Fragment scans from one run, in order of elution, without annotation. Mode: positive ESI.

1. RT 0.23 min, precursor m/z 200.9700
MZ:84.9599, intensity:16 / MZ:134.9990, intensity:23 / MZ:141.1023, intensity:4 / MZ:153.0096, intensity:11 / MZ:162.9940, intensity:23 / MZ:172.9783, intensity:11 / MZ:190.9889, intensity:100 / MZ:191.9899, intensity:6 / MZ:200.9731, intensity:22

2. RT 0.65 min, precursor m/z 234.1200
MZ:57.9028, intensity:23 / MZ:74.0603, intensity:100 / MZ:86.0966, intensity:51

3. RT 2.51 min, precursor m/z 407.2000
MZ:70.0655, intensity:18 / MZ:71.9098, intensity:4 / MZ:81.1006, intensity:4 / MZ:84.0449, intensity:5 / MZ:84.0812, intensity:10 / MZ:100.0218, intensity:7 / MZ:116.0706, intensity:6 / MZ:129.1025, intensity:11 / MZ:156.0482, intensity:6 / MZ:213.8728, intensity:5 / MZ:243.0797, intensity:8 / MZ:254.9588, intensity:5 / MZ:407.2002, intensity:100

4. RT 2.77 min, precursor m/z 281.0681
MZ:57.0075, intensity:4 / MZ:237.0815, intensity:10 / MZ:239.0595, intensity:100 / MZ:257.0690, intensity:19

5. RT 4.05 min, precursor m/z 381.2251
MZ:59.0704, intensity:5 / MZ:127.0395, intensity:6 / MZ:149.1327, intensity:8 / MZ:219.1766, intensity:9 / MZ:243.1233, intensity:7 / MZ:327.6831, intensity:7 / MZ:381.2242, intensity:100

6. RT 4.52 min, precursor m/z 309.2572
MZ:55.0546, intensity:5 / MZ:61.9358, intensity:5 / MZ:69.0701, intensity:8 / MZ:81.0700, intensity:12 / MZ:95.0856, intensity:6 / MZ:109.0648, intensity:9 / MZ:109.1009, intensity:7 / MZ:123.1174, intensity:9 / MZ:135.1176, intensity:8 / MZ:159.1162, intensity:9 / MZ:199.1492, intensity:9 / MZ:228.0479, intensity:9 / MZ:263.0820, intensity:11 / MZ:309.2560, intensity:100

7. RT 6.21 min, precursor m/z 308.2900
MZ:72.0824, intensity:7 / MZ:79.8982, intensity:8 / MZ:81.0702, intensity:9 / MZ:86.0969, intensity:10 / MZ:95.0859, intensity:11 / MZ:184.0736, intensity:18 / MZ:185.8197, intensity:9 / MZ:308.2942, intensity:100

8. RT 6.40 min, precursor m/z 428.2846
MZ:92.9876, intensity:6 / MZ:105.0697, intensity:9 / MZ:109.1015, intensity:10 / MZ:149.0961, intensity:13 / MZ:152.0649, intensity:7 / MZ:201.1646, intensity:10 / MZ:202.1654, intensity:8 / MZ:214.1575, intensity:8 / MZ:428.2848, intensity:100

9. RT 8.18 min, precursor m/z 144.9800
MZ:62.9295, intensity:21 / MZ:103.9557, intensity:13 / MZ:121.9663, intensity:100

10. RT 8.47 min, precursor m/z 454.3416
MZ:192.9273, intensity:7 / MZ:242.8541, intensity:6 / MZ:250.0683, intensity:7 / MZ:305.2810, intensity:10 / MZ:454.3420, intensity:100

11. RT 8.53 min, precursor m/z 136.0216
MZ:74.0693, intensity:2 / MZ:94.0645, intensity:2 / MZ:94.8999, intensity:5 / MZ:95.0603, intensity:3 / MZ:109.0759, intensity:5 / MZ:114.0588, intensity:3 / MZ:136.0217, intensity:100

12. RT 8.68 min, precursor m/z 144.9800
MZ:62.9295, intensity:21 / MZ:103.9557, intensity:13 / MZ:121.9663, intensity:100 / MZ:144.9822, intensity:3

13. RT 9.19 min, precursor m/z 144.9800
MZ:62.9295, intensity:18 / MZ:103.9556, intensity:14 / MZ:121.9663, intensity:100 / MZ:144.9823, intensity:3

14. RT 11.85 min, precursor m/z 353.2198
MZ:124.0868, intensity:18 / MZ:148.0872, intensity:14 / MZ:230.1402, intensity:100 / MZ:254.1435, intensity:3

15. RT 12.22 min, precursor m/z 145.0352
MZ:62.9295, intensity:8 / MZ:84.9600, intensity:11 / MZ:97.0078, intensity:9 / MZ:103.9558, intensity:8 / MZ:121.9663, intensity:47 / MZ:122.0194, intensity:100 / MZ:140.0299, intensity:7

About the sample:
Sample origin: Mus musculus
MS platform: Q Exactive
Preparation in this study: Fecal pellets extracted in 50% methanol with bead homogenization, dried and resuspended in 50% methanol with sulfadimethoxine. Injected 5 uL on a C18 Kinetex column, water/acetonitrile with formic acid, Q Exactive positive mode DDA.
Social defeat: SHC
Method: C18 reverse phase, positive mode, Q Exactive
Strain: C57BL/6N
Treatment: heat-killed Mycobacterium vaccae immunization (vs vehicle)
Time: day -1
Material: feces
Latitude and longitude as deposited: 40.10 N, 107.25 W
Setting: normal light:dark cycle
Data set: ONR Primary - Stool
